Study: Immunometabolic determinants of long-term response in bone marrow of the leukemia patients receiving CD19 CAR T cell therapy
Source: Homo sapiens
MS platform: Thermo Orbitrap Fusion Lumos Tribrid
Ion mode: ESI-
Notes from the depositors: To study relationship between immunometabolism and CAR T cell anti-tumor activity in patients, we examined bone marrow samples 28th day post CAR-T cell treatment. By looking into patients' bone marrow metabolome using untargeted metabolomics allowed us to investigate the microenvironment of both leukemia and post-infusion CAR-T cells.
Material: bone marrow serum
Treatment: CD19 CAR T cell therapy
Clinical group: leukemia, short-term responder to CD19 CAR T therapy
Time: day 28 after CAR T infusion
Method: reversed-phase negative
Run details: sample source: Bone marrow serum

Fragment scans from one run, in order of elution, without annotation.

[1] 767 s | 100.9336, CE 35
57.034 ... 2; 83.930 ... 63; 100.933 ... 100

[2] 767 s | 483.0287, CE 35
252.989 ... 18; 272.995 ... 17; 279.004 ... 15; 290.986 ... 42; 318.981 ... 40; 338.986 ... 40; 345.112 ... 48; 358.992 ... 22
403.071 ... 100; 483.028 ... 36

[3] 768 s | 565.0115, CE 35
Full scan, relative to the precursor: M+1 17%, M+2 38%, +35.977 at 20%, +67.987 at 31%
302.986 ... 38; 314.985 ... 100; 320.995 ... 36; 334.991 ... 39; 341.001 ... 75; 352.982 ... 85; 361.007 ... 40; 380.976 ... 86
400.983 ... 70; 420.990 ... 48

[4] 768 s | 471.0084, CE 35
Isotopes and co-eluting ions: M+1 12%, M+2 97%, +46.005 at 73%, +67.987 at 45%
92.995 ... 54; 112.985 ... 55; 146.987 ... 49; 170.987 ... 56; 186.998 ... 50; 204.989 ... 66; 216.989 ... 54; 240.989 ... 61
278.985 ... 70; 306.980 ... 100

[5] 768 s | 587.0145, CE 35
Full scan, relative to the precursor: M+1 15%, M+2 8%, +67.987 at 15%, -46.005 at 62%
112.985 ... 24; 240.989 ... 16; 278.986 ... 16; 333.983 ... 17; 352.981 ... 36; 354.979 ... 18; 372.988 ... 22; 402.979 ... 100
422.985 ... 51; 442.992 ... 28

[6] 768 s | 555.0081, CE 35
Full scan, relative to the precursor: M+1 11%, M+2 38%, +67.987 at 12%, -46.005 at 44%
94.994 ... 15; 112.985 ... 23; 204.989 ... 16; 242.986 ... 17; 266.986 ... 16; 302.987 ... 14; 340.982 ... 36; 390.978 ... 100
410.986 ... 30; 430.991 ... 19

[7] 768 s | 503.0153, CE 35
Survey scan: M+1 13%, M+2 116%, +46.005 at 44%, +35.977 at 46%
92.995 ... 37; 112.985 ... 37; 170.987 ... 57; 204.989 ... 40; 210.999 ... 37; 216.989 ... 37; 290.985 ... 100; 318.980 ... 70
338.986 ... 76; 358.993 ... 43

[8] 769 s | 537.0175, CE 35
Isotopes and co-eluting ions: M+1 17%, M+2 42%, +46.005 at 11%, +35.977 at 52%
112.985 ... 18; 146.987 ... 18; 228.989 ... 17; 248.995 ... 15; 266.986 ... 16; 302.986 ... 19; 324.990 ... 14; 352.982 ... 100
372.988 ... 69; 392.994 ... 36

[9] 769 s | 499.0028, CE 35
108.990 ... 63; 112.985 ... 54; 146.987 ... 55; 170.987 ... 56; 204.989 ... 56; 240.989 ... 93; 268.983 ... 81; 290.986 ... 100
306.980 ... 82; 314.986 ... 93

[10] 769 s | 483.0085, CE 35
252.989 ... 41; 272.995 ... 38; 279.004 ... 26; 290.985 ... 99; 310.992 ... 34; 318.980 ... 100; 338.986 ... 79; 345.112 ... 35
358.992 ... 45; 403.071 ... 78

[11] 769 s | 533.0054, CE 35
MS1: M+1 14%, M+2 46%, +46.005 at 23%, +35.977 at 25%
112.985 ... 43; 204.989 ... 37; 252.989 ... 40; 302.986 ... 100; 308.995 ... 49; 322.992 ... 53; 329.001 ... 64; 340.982 ... 77
368.977 ... 84; 388.983 ... 48

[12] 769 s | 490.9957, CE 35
108.990 ... 30; 112.985 ... 32; 204.989 ... 38; 242.986 ... 41; 266.986 ... 30; 278.986 ... 32; 282.999 ... 35; 316.982 ... 50
366.978 ... 100; 386.985 ... 30

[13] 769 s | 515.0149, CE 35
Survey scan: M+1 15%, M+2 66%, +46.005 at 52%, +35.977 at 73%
112.985 ... 44; 170.987 ... 37; 264.989 ... 64; 278.986 ... 37; 302.985 ... 100; 305.001 ... 39; 322.992 ... 49; 330.980 ... 90
350.986 ... 83; 370.992 ... 57

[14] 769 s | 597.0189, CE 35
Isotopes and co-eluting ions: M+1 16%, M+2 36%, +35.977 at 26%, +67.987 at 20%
314.986 ... 40; 326.985 ... 87; 332.996 ... 42; 346.991 ... 55; 353.001 ... 55; 364.982 ... 100; 373.007 ... 47; 392.977 ... 97
412.984 ... 75; 432.990 ... 60

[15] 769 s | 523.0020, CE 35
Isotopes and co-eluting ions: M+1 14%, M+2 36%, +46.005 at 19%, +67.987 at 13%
92.995 ... 22; 112.985 ... 30; 216.989 ... 20; 236.995 ... 20; 254.986 ... 32; 294.999 ... 21; 309.984 ... 36; 328.983 ... 27
378.979 ... 100; 398.985 ... 38

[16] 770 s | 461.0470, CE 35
108.990 ... 10; 112.985 ... 10; 225.055 ... 12; 240.989 ... 12; 268.984 ... 15; 272.995 ... 9; 288.990 ... 9; 325.184 ... 10
381.089 ... 100; 461.047 ... 22

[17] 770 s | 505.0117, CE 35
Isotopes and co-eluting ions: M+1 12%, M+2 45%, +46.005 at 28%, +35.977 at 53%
92.995 ... 16; 112.985 ... 19; 146.987 ... 16; 192.989 ... 13; 216.988 ... 14; 290.985 ... 27; 292.984 ... 15; 340.982 ... 100
360.988 ... 48; 380.994 ... 24

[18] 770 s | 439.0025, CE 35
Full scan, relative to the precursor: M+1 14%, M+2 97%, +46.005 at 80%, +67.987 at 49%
92.995 ... 68; 128.996 ... 52; 146.987 ... 52; 170.987 ... 81; 178.993 ... 58; 216.989 ... 55; 228.989 ... 72; 266.985 ... 100
294.980 ... 71; 314.986 ... 52

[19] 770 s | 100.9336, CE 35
83.930 ... 63; 100.933 ... 100

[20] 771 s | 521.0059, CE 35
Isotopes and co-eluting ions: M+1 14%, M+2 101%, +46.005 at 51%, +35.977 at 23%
112.985 ... 100; 146.987 ... 26; 170.986 ... 27; 204.989 ... 34; 216.989 ... 32; 240.989 ... 26; 242.986 ... 27; 290.985 ... 56
328.982 ... 30; 356.976 ... 30

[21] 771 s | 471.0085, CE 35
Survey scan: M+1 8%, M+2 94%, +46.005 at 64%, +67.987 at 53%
92.995 ... 84; 112.985 ... 72; 170.987 ... 58; 178.993 ... 66; 186.998 ... 57; 204.989 ... 76; 240.989 ... 76; 278.985 ... 100
306.980 ... 92; 326.987 ... 53

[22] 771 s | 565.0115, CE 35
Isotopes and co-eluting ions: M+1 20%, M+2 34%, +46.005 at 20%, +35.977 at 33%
112.985 ... 43; 302.985 ... 46; 314.985 ... 100; 320.995 ... 39; 334.992 ... 46; 341.001 ... 55; 352.982 ... 94; 380.976 ... 91
400.983 ... 79; 420.990 ... 51

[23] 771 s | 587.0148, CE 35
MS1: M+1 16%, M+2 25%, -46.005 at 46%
112.985 ... 27; 216.989 ... 17; 266.986 ... 19; 298.992 ... 17; 326.986 ... 20; 352.982 ... 34; 372.988 ... 17; 402.979 ... 100
422.985 ... 48; 442.991 ... 30

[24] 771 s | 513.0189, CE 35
108.990 ... 46; 112.985 ... 52; 146.987 ... 50; 216.989 ... 47; 264.989 ... 83; 284.995 ... 100; 300.989 ... 49; 302.986 ... 59
305.001 ... 86; 328.984 ... 47

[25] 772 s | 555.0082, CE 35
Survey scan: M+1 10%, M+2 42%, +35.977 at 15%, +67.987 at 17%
112.985 ... 32; 192.989 ... 18; 228.989 ... 22; 266.986 ... 24; 286.993 ... 23; 306.999 ... 26; 340.982 ... 45; 390.978 ... 100
410.986 ... 39; 430.991 ... 19

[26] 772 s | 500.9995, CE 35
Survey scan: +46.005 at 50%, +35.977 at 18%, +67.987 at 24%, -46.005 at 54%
112.985 ... 33; 228.989 ... 25; 240.989 ... 28; 276.988 ... 27; 290.985 ... 100; 296.995 ... 48; 317.001 ... 33; 328.982 ... 39
356.977 ... 58; 376.983 ... 29

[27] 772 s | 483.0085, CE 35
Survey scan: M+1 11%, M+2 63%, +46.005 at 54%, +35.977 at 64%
92.995 ... 31; 112.985 ... 30; 216.989 ... 31; 252.989 ... 43; 266.986 ... 33; 272.995 ... 33; 290.985 ... 100; 318.980 ... 77
338.986 ... 66; 358.992 ... 40

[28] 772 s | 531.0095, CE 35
96.960 ... 62; 112.985 ... 89; 170.987 ... 66; 272.995 ... 59; 290.986 ... 91; 302.985 ... 86; 318.980 ... 83; 322.992 ... 100
346.992 ... 59; 395.188 ... 70

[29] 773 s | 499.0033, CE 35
112.985 ... 45; 170.987 ... 54; 192.989 ... 47; 240.989 ... 54; 268.983 ... 58; 290.986 ... 100; 306.980 ... 59; 310.992 ... 46
314.986 ... 52; 328.982 ... 43

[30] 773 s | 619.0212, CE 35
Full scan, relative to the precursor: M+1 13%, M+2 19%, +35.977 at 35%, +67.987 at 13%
112.985 ... 22; 266.986 ... 18; 290.986 ... 16; 310.992 ... 18; 345.983 ... 16; 364.981 ... 26; 414.979 ... 100; 434.985 ... 36
454.991 ... 28; 474.997 ... 21

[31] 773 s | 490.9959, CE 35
68.995 ... 35; 112.985 ... 36; 204.989 ... 47; 234.998 ... 36; 242.986 ... 44; 262.992 ... 43; 282.999 ... 43; 290.986 ... 36
316.983 ... 42; 366.979 ... 100

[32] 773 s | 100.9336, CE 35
57.034 ... 2; 83.930 ... 62; 100.933 ... 100

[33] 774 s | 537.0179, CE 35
112.985 ... 58; 204.989 ... 20; 266.985 ... 25; 302.985 ... 24; 304.983 ... 21; 322.992 ... 20; 352.982 ... 100; 366.979 ... 19
372.988 ... 74; 392.994 ... 43

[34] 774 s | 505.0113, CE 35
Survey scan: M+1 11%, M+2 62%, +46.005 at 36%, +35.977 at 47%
92.995 ... 16; 112.985 ... 22; 192.989 ... 21; 242.986 ... 17; 257.002 ... 17; 290.986 ... 21; 340.982 ... 100; 360.988 ... 40
369.173 ... 54; 380.995 ... 21

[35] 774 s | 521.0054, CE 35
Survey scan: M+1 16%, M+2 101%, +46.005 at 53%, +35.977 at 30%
112.985 ... 100; 204.989 ... 14; 216.989 ... 15; 228.989 ... 12; 240.989 ... 12; 248.959 ... 14; 266.985 ... 12; 290.985 ... 25
328.982 ... 12; 356.977 ... 20

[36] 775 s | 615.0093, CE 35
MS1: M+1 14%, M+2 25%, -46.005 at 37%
112.985 ... 41; 266.986 ... 40; 314.986 ... 43; 350.985 ... 46; 364.982 ... 100; 370.991 ... 50; 384.988 ... 37; 390.998 ... 47
402.979 ... 38; 430.973 ... 51

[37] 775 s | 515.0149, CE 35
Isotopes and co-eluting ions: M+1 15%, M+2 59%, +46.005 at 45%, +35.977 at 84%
112.985 ... 66; 170.987 ... 46; 204.989 ... 43; 264.988 ... 50; 266.986 ... 44; 302.985 ... 85; 322.992 ... 54; 330.980 ... 94
350.986 ... 100; 370.992 ... 44

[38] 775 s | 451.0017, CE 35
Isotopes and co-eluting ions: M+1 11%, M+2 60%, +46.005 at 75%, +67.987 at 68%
96.960 ... 47; 108.990 ... 41; 112.985 ... 51; 204.988 ... 41; 240.989 ... 71; 246.998 ... 46; 267.004 ... 39; 278.985 ... 73
306.980 ... 100; 326.987 ... 57

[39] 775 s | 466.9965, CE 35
92.995 ... 50; 96.960 ... 81; 108.990 ... 64; 112.985 ... 68; 146.987 ... 55; 178.992 ... 52; 228.989 ... 51; 266.985 ... 83
278.985 ... 100; 302.986 ... 66

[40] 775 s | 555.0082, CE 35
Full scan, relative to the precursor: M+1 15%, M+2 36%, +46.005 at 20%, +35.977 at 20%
92.995 ... 23; 112.985 ... 34; 146.987 ... 27; 266.985 ... 28; 286.992 ... 30; 306.999 ... 28; 340.982 ... 43; 390.979 ... 100
410.985 ... 51; 430.992 ... 34

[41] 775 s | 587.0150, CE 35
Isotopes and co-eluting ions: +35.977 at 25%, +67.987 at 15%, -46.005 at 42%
112.985 ... 35; 216.989 ... 21; 278.986 ... 25; 288.989 ... 24; 298.993 ... 22; 318.999 ... 22; 352.982 ... 36; 402.979 ... 100
422.986 ... 50; 442.992 ... 30

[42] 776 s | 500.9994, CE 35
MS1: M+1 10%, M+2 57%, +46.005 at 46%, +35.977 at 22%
68.995 ... 36; 112.985 ... 81; 276.989 ... 36; 290.985 ... 100; 296.995 ... 64; 297.152 ... 59; 317.001 ... 42; 328.982 ... 52
356.976 ... 68; 376.983 ... 39

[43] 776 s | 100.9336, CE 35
57.034 ... 2; 83.930 ... 65; 100.933 ... 100

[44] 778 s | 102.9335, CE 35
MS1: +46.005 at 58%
41.998 ... 21; 44.998 ... 100; 54.999 ... 56; 57.034 ... 63; 57.936 ... 22; 61.988 ... 20; 84.938 ... 42; 85.929 ... 96
85.935 ... 20; 102.931 ... 96

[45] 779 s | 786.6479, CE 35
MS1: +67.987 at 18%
102.933 ... 40; 146.923 ... 36; 147.921 ... 100; 149.936 ... 65; 193.926 ... 45; 208.869 ... 32; 297.867 ... 33; 340.858 ... 39
341.856 ... 96; 342.854 ... 76

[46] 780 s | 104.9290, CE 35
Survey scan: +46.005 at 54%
44.086 ... 41; 44.998 ... 80; 50.728 ... 100; 51.891 ... 36; 65.054 ... 37; 66.965 ... 34; 67.859 ... 37; 91.857 ... 39
93.601 ... 36; 98.412 ... 39

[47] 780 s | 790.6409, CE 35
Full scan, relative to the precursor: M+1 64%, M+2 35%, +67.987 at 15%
102.933 ... 49; 103.931 ... 29; 146.923 ... 35; 147.921 ... 100; 149.936 ... 64; 193.926 ... 46; 298.864 ... 28; 341.856 ... 43
342.854 ... 75; 343.852 ... 45

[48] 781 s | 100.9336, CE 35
83.930 ... 65; 100.933 ... 100

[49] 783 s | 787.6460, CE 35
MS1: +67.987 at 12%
103.931 ... 27; 147.921 ... 100; 149.936 ... 65; 193.926 ... 49; 208.869 ... 28; 251.861 ... 26; 298.864 ... 37; 341.856 ... 71
342.854 ... 87; 343.853 ... 27

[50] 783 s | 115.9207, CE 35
83.930 ... 4; 99.925 ... 100; 115.920 ... 50

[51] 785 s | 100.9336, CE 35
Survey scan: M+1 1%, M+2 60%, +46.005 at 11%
83.930 ... 71; 100.933 ... 100

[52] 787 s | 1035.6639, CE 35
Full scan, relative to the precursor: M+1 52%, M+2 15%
224.068 ... 8; 255.232 ... 100; 480.308 ... 96; 540.329 ... 25

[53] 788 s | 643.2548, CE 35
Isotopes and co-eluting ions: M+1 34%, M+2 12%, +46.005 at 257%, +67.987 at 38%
78.959 ... 100; 152.995 ... 10; 210.053 ... 30; 224.069 ... 83; 255.233 ... 26; 268.986 ... 20; 271.002 ... 12; 317.008 ... 7
539.244 ... 16; 583.234 ... 17

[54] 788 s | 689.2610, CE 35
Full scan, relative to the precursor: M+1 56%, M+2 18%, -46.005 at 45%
78.959 ... 19; 102.933 ... 52; 103.931 ... 49; 119.926 ... 15; 146.923 ... 30; 147.921 ... 100; 149.936 ... 53; 192.928 ... 12
193.926 ... 27; 224.069 ... 12

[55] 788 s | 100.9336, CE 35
57.034 ... 3; 83.930 ... 66; 100.933 ... 100

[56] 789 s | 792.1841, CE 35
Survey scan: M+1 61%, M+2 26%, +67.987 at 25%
78.959 ... 29; 102.933 ... 58; 103.931 ... 36; 104.928 ... 29; 147.921 ... 71; 149.936 ... 34; 255.232 ... 77; 279.232 ... 71
297.152 ... 100; 303.232 ... 31

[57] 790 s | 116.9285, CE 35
73.029 ... 4; 99.925 ... 100; 100.925 ... 3; 116.928 ... 59

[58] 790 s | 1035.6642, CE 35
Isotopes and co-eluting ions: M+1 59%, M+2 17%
224.068 ... 8; 255.232 ... 100; 480.307 ... 93; 540.329 ... 24

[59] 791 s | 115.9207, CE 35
41.998 ... 4; 74.024 ... 2; 83.930 ... 3; 99.925 ... 100; 115.920 ... 54

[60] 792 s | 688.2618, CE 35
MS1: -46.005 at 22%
78.959 ... 24; 86.950 ... 5; 102.933 ... 100; 130.939 ... 12; 146.923 ... 59; 147.921 ... 2; 148.939 ... 9; 168.043 ... 13
192.929 ... 24
